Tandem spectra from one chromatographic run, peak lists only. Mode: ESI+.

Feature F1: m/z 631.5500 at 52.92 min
strong (>30%): 613.7311 347.4214 346.4170 345.4193
medium (5-30%): 575.6629 557.7249 290.3567 289.3332 267.3354 178.2080

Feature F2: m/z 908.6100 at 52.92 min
strong (>30%): 891.0333 722.7776 603.7958 584.8376
medium (5-30%): 876.8905 738.9661 732.8556 723.8445 575.7543 364.4166

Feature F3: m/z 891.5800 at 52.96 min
strong (>30%): 873.9905 860.0149 631.7795
medium (5-30%): 874.8336 873.0624 855.9390 630.8077 629.8777 625.8216 606.5768

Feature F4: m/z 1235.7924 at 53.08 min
strong (>30%): 1204.4269 1175.3185 1150.1853 1124.4502 1066.1423 1061.9563 809.8456 707.7628 563.4388 478.4660

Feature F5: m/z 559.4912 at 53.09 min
strong (>30%): 559.4919 447.3673
medium (5-30%): 544.4687 405.3690 293.2443
weak (<5%): 487.4475

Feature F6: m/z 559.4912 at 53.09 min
strong (>30%): 447.4785
medium (5-30%): 544.6235 448.2011 405.4731

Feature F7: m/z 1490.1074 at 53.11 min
strong (>30%): 758.7684 732.7920
medium (5-30%): 941.8632 915.8937 772.8749 746.8213

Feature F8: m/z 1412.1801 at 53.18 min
strong (>30%): 889.9248 888.9210 706.8153 705.8030
medium (5-30%): 890.8997 707.8154
weak (<5%): 720.8629 719.8604

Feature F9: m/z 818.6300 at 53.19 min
strong (>30%): 800.8521 760.8020 733.8090 732.8490 633.7704 184.0961
medium (5-30%): 758.8855 747.9808 632.7659 631.7042

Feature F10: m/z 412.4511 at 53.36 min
strong (>30%): 394.6527
medium (5-30%): 357.2279
weak (<5%): 395.7003

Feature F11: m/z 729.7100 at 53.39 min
strong (>30%): 670.5079 309.2774 184.0728
medium (5-30%): 669.5013 546.5099 545.5071 524.4761 185.0763 146.9813
weak (<5%): 544.5080

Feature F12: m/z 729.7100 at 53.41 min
strong (>30%): 670.7021 669.7263 588.7258 184.1206
medium (5-30%): 711.8768 671.7538 668.7015 587.8481 309.3426 185.0631

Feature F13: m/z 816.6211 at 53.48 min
strong (>30%): 631.7871 184.1628
medium (5-30%): 758.8929 630.7483 629.8352
weak (<5%): 798.8866

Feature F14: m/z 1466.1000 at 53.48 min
strong (>30%): 733.8076 732.8301
medium (5-30%): 916.9246 915.9142 747.8303 746.8353 734.7950
weak (<5%): 1406.4558 759.8086

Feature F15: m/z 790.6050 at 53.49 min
strong (>30%): 605.7568
medium (5-30%): 772.7949 732.7955 604.8026 603.7599 184.1564

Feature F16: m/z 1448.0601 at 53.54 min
strong (>30%): 758.8240 732.8143 716.7719
medium (5-30%): 915.8920 746.8541 733.6892 731.0063 715.8582 714.8502 690.7419

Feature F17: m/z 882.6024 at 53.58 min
strong (>30%): 865.0421 851.0806 696.7963 364.6629 308.3221
medium (5-30%): 864.0658 822.9563 697.8038 613.9702 559.9171

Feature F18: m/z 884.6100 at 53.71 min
strong (>30%): 867.0306 866.0500 852.9977 826.9034 771.8563 698.7777 690.5599
medium (5-30%): 644.6366 577.8447 561.7403

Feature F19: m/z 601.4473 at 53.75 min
strong (>30%): 583.7543 582.7405 428.5228
medium (5-30%): 564.8271 545.6620 544.6231 475.4453 456.4500 442.6877 410.6569

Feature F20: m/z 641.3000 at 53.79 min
strong (>30%): 624.3506 267.3136
medium (5-30%): 623.0158 585.6517 340.0688
weak (<5%): 249.2854

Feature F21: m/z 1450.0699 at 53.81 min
strong (>30%): 917.0142 915.9299 760.8698 759.7772 758.8755 733.8806 732.7157 718.8624 717.8431 716.9022

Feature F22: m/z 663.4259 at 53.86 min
strong (>30%): 551.3275 522.5224 495.2643
medium (5-30%): 607.3923 550.3148 439.2029 383.1378 308.2664 307.2622 184.0728

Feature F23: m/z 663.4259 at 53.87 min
strong (>30%): 607.5952 606.5996 522.6967
medium (5-30%): 645.8092 644.8028 605.6859 551.5222 307.3698
weak (<5%): 608.5570 533.5065

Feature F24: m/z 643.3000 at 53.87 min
strong (>30%): 626.3840
medium (5-30%): 625.1623 342.1973 341.2397
weak (<5%): 623.9053 340.2112

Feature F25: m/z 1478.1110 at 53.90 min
strong (>30%): 758.8132 720.8318
medium (5-30%): 1419.5052 941.9393 903.9904 772.8766 734.7983 720.1948
weak (<5%): 746.8364 732.8226

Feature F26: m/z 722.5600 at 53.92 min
strong (>30%): 184.1522
medium (5-30%): 598.7513 597.6958 185.1021

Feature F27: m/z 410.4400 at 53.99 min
strong (>30%): 157.1452 144.1651
medium (5-30%): 333.4125 181.2301 167.2107 158.1844 151.1015 116.1227 109.1430 97.1114

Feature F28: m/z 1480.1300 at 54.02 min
strong (>30%): 759.7965 758.8484 721.7861 720.8173
medium (5-30%): 773.7982 772.8227 760.7565 735.8161 734.8160 722.7537

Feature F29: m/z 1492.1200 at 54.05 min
strong (>30%): 759.8409 758.8503 733.8173 732.8240
medium (5-30%): 773.8602 772.8604 760.8290 747.8599 746.8449 734.8004

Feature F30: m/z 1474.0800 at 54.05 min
strong (>30%): 758.7819 716.7628
medium (5-30%): 941.9657 773.9134 772.8022 760.8236 759.7808 715.7870 714.7561
weak (<5%): 730.7781

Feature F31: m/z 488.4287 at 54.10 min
strong (>30%): 471.5552
medium (5-30%): 469.8453
weak (<5%): 472.3789 163.0813

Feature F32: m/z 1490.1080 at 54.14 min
strong (>30%): 758.8204 732.7812
medium (5-30%): 1431.4420 941.8879 915.9448 772.8875 746.8308
weak (<5%): 759.6869

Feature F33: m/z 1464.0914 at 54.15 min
strong (>30%): 732.7808
medium (5-30%): 941.9570 759.8936 758.7999 746.8069 706.7922 705.8401
weak (<5%): 915.9244 772.7661 704.7057

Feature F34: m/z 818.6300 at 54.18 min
strong (>30%): 184.1759
medium (5-30%): 800.8164 760.9164 633.8915 633.0752 606.8977 605.8275
weak (<5%): 759.8364 631.8612

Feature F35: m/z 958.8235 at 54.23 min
strong (>30%): 947.4966 757.8394 756.9813
medium (5-30%): 940.8884 899.9399 847.1503 846.1163 786.9562 732.8971 587.9000

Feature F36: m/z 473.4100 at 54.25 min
strong (>30%): 417.3876 361.3910 360.4147 134.9867
medium (5-30%): 249.2357 248.2653 247.2971 177.1505 137.0451 132.1535

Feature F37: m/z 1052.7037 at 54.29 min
strong (>30%): 309.2780 269.2469
medium (5-30%): 836.4307 819.8975 759.0797 297.2775 281.2465 206.7786 177.8689 106.9049

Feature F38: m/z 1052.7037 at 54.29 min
strong (>30%): 1034.9523 548.7812
medium (5-30%): 890.8120 872.8593 566.7601 530.8015 269.3019
weak (<5%): 1035.9282 728.9949 710.9044

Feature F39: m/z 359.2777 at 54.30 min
strong (>30%): 135.0338
medium (5-30%): 342.3240 340.7686 324.3552 321.8418 317.3265 289.2028 225.8179 190.0141 123.1598

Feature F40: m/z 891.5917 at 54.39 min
strong (>30%): 760.8529 759.8596 631.8313
medium (5-30%): 874.0122 758.8027 746.9468 607.6141
weak (<5%): 778.8705 583.7053

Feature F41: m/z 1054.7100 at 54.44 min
strong (>30%): 1036.9678
medium (5-30%): 943.1389 893.1786 874.8474 550.7534 549.7794 548.8712
weak (<5%): 892.0918 591.8917 566.8402

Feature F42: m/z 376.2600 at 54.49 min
strong (>30%): 358.4448 293.3651
medium (5-30%): 359.2715 341.2112 340.2452 317.3940 249.2951 165.2124 164.1666 111.1362

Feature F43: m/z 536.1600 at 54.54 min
strong (>30%): 519.1155
medium (5-30%): 517.7056 503.3113 479.5350 281.1404
weak (<5%): 480.5793

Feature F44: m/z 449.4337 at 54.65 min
strong (>30%): 197.2542 169.1969 155.1783 123.1624
medium (5-30%): 432.5085 226.1502 222.1184 113.1196

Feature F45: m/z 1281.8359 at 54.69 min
strong (>30%): 991.1931 758.8369 744.8423 742.8165 717.8142
medium (5-30%): 1264.1775 1225.2454 1170.2526 1019.8231 741.9580

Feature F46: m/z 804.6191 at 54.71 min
strong (>30%): 786.8939 746.9479 745.8638 619.8287 605.8145 184.1745
medium (5-30%): 788.0250 745.1311 618.8087 184.9900

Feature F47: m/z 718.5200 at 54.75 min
strong (>30%): 576.6899 184.1092
medium (5-30%): 577.6799 575.6940 185.0725
weak (<5%): 477.5716 186.0515

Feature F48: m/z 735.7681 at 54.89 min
strong (>30%): 184.1916
medium (5-30%): 718.8860 691.5082 678.8440 370.8649 185.1533
weak (<5%): 719.8510 699.0059 663.8805 350.7582

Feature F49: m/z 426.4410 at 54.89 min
strong (>30%): 397.3264 391.4653 382.4303 370.7701 357.2311 326.6914 284.3158 198.9828 128.0916
medium (5-30%): 392.4671

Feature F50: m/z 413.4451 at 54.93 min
strong (>30%): 394.6953 369.3120
medium (5-30%): 384.6576 371.3396 342.6881 203.8253
weak (<5%): 396.4161 382.7121 380.6628

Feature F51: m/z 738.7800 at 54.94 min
strong (>30%): 679.4677 597.4841 575.5018 184.0727 164.0079 146.9814 120.9658
medium (5-30%): 695.4608 533.4903 279.2684

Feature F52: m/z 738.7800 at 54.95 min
strong (>30%): 695.6398 679.6583 597.6707
medium (5-30%): 720.8549
weak (<5%): 680.7347 615.7500 184.2168 164.0992

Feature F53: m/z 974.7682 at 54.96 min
strong (>30%): 551.3277 495.2646 439.2026
medium (5-30%): 607.3898 368.3882
weak (<5%): 383.1393

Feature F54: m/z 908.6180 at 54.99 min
strong (>30%): 891.0417 880.9211 874.9899 849.2775 830.1329 796.9761 728.6895 701.8147 629.5869 612.8953

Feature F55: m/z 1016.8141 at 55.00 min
strong (>30%): 998.8383 985.0016 281.3279
medium (5-30%): 1000.2390 981.9860 959.2361 818.4462 761.9769 649.8738 605.8346

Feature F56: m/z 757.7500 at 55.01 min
strong (>30%): 184.1677
medium (5-30%): 740.0787 185.0026

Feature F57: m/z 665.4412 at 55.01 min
strong (>30%): 647.7748 646.8636 609.5743 608.5657
medium (5-30%): 648.7194 607.7561 581.6019 580.6423 553.5696 552.5675

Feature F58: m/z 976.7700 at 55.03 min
strong (>30%): 309.2782 281.2468
medium (5-30%): 552.3293 497.2715 496.2680 495.2650
weak (<5%): 553.3333 551.3298 440.2097 439.1969

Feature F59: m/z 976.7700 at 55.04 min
strong (>30%): 609.6066 608.6396 607.6190
medium (5-30%): 553.5500 552.5366 551.5457
weak (<5%): 610.3154 496.4424

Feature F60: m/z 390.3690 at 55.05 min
strong (>30%): 390.3696
medium (5-30%): 306.1805 292.2993
weak (<5%): 359.9368 309.9979 189.0992 183.8407 109.1013 105.9949

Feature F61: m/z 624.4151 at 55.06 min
strong (>30%): 606.7641 568.4960
medium (5-30%): 607.6340 605.7819 579.7784 578.8956 567.6468 566.8119 564.7853
weak (<5%): 563.6655

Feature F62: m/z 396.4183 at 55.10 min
strong (>30%): 387.4764 368.6505 360.6609 351.7719 341.7832 327.6836 155.1562 127.0547 114.0720
medium (5-30%): 141.0531

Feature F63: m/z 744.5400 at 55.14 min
strong (>30%): 603.7524
medium (5-30%): 602.7858 601.7535 184.1876

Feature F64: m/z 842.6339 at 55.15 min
strong (>30%): 657.8575
medium (5-30%): 784.9293 656.8986 655.8206 184.1568
weak (<5%): 825.0592 783.9957

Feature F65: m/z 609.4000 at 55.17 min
strong (>30%): 553.5538
medium (5-30%): 552.5956 497.4906
weak (<5%): 554.5184 551.6891 496.5256

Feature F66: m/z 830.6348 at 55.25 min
strong (>30%): 812.8533 771.7159 645.8203 184.1183
medium (5-30%): 772.8199 732.7924 647.7588 644.9001 575.7593 246.1835

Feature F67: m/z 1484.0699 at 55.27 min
strong (>30%): 601.5172 184.0726
medium (5-30%): 1297.8887 1269.2209 1263.0303 1262.5415 1034.8378 323.3896 227.2014 106.9075

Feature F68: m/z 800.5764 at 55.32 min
strong (>30%): 742.7493 659.7535 603.7518
medium (5-30%): 782.8622 741.8500 615.8586 601.7317 462.5089 184.1160
weak (<5%): 743.7039

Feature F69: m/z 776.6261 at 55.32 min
strong (>30%): 184.0729
medium (5-30%): 187.0811 186.0771 185.0764

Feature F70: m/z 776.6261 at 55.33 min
strong (>30%): 635.7888 591.7466
medium (5-30%): 758.9303
weak (<5%): 186.1610 185.1505

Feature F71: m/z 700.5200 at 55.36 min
strong (>30%): 682.7426 366.3810 365.3893 364.3841
medium (5-30%): 681.7546 391.3976 390.4174 337.3679 336.3776 335.3699

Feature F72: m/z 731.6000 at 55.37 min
strong (>30%): 184.1411
medium (5-30%): 713.7595 184.8531

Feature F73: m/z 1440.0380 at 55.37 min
strong (>30%): 743.7754 742.7376 699.7573 602.7191 601.7080
medium (5-30%): 966.1371 785.8275 784.8913 698.6677 364.4360

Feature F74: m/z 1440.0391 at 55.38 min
strong (>30%): 742.7143 601.7065
medium (5-30%): 965.0800 784.8651 721.8154 720.8419 719.8501 718.8960 698.6782
weak (<5%): 785.8727

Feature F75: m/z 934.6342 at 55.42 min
strong (>30%): 917.0857 902.9266
medium (5-30%): 918.1227 916.2657 899.2542 877.0066 874.9768 822.9849 611.8040 605.9866

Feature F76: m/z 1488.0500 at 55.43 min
strong (>30%): 772.8295 716.8564 698.6833
medium (5-30%): 1013.0973 784.9547 769.9088 768.9208 730.8217 719.8365 605.7452

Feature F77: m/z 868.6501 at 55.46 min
strong (>30%): 850.9790 810.8988 683.8234
medium (5-30%): 850.2513 808.8434 737.8944 682.0824 673.6770 561.8815 525.7174

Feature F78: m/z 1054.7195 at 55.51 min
strong (>30%): 892.9781 568.7255
medium (5-30%): 730.8080 550.8033
weak (<5%): 1037.0024 891.8096

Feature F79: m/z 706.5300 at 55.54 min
strong (>30%): 565.7185 564.7396 184.1811
medium (5-30%): 563.7308 185.1943
weak (<5%): 688.8492 687.8363

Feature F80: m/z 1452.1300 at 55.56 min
strong (>30%): 734.8269 718.8180
medium (5-30%): 917.9381 901.8910 748.7995 735.8440 732.8331 717.8388 716.8036
weak (<5%): 719.7743

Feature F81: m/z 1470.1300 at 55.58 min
strong (>30%): 735.7760 734.8503
medium (5-30%): 918.9055 917.8859 749.8098 748.8080 736.7767
weak (<5%): 1410.3900

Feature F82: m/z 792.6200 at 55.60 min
strong (>30%): 607.7544
medium (5-30%): 734.9081 651.7117 612.9086 606.7720 605.7463 264.3312
weak (<5%): 630.8483 184.0995

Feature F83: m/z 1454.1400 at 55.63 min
strong (>30%): 735.8381 734.8530 719.8617 718.8702
medium (5-30%): 749.8544 748.8469 736.8234 733.8827 732.8279 720.8214

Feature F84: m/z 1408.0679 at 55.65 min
strong (>30%): 810.9263 735.8718 734.8438
medium (5-30%): 1268.5131 1225.3174 1125.7831 1117.3413 736.9172 718.9806
weak (<5%): 1265.2399

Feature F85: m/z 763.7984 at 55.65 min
strong (>30%): 383.4064 382.4035 184.0728
medium (5-30%): 623.5006 601.5186 186.0770 185.0763 164.0078 146.9810 120.9654

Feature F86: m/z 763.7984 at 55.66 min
strong (>30%): 721.7150 705.7283 623.7729 579.7830
medium (5-30%): 746.8907 722.9171 641.7676 184.1563
weak (<5%): 624.8597 581.7421

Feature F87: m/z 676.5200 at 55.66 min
strong (>30%): 313.2636 312.2606 311.2569
medium (5-30%): 366.2661 365.2639 364.2597
weak (<5%): 286.2430 267.2874 266.2838 95.0850

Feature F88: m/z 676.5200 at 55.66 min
strong (>30%): 658.7377 366.4091 365.4030 364.4147
medium (5-30%): 313.3659 312.3802 311.3893
weak (<5%): 657.7612 535.6970 391.4641

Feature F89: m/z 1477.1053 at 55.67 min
strong (>30%): 744.8224 734.8102
medium (5-30%): 1419.5690 917.8413 758.8167 748.8458 743.8584 742.8381 735.8024 718.7717

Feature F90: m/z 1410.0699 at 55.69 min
strong (>30%): 859.8864 858.9858 736.9102 735.9108 734.9650
medium (5-30%): 811.8446 810.8188 718.8708 692.8715 675.8508

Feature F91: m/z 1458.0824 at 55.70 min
strong (>30%): 742.7498 735.9424 734.8618 716.8508
medium (5-30%): 784.9006 757.3609 737.0654 721.0201 720.0967 718.0402

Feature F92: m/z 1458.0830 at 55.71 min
strong (>30%): 742.8975 734.7296 722.8969 720.8079 601.7504
medium (5-30%): 737.9619 736.8876 736.0645 719.9086 716.7040

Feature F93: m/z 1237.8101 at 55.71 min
strong (>30%): 1189.8075 1170.7194 1053.1207 996.7050 978.4672 953.8071 887.1272 830.8549 829.7462 811.9408

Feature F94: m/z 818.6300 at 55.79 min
strong (>30%): 633.8102
medium (5-30%): 760.9408 632.8558 631.8497 184.0945
weak (<5%): 800.8668

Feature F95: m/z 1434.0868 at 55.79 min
strong (>30%): 760.8423 718.8821 716.8170
medium (5-30%): 761.8748 742.6273 734.7289
weak (<5%): 1416.5719 1375.2690 762.7035 756.8394

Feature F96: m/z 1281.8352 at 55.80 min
strong (>30%): 744.8350 743.8103 742.8713
medium (5-30%): 1265.4136 1250.4904 1121.5007 930.7334 760.8173 758.7227 491.3693

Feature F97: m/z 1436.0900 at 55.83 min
strong (>30%): 718.8345
medium (5-30%): 901.9059 885.8878 762.8938 761.7740 732.8085
weak (<5%): 1377.5590 884.8796 859.8573 858.9846

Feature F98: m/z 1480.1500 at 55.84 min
strong (>30%): 761.8029 760.8011 719.7888 718.7903
medium (5-30%): 775.8165 762.7759 745.8126 744.7886 733.8771 720.7987

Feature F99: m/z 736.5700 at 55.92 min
strong (>30%): 184.0728
medium (5-30%): 186.0771 185.0765

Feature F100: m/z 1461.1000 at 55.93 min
strong (>30%): 884.8503
medium (5-30%): 885.8962 761.8380 760.9674 742.8210 718.9502 718.1337 308.3188
weak (<5%): 730.8353 720.0769

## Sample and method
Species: Homo sapiens
Mass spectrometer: LTQ Orbitrap Velos
Time: 12 h
Material: primary human airway epithelial cells
Treatment: mock infection
Method: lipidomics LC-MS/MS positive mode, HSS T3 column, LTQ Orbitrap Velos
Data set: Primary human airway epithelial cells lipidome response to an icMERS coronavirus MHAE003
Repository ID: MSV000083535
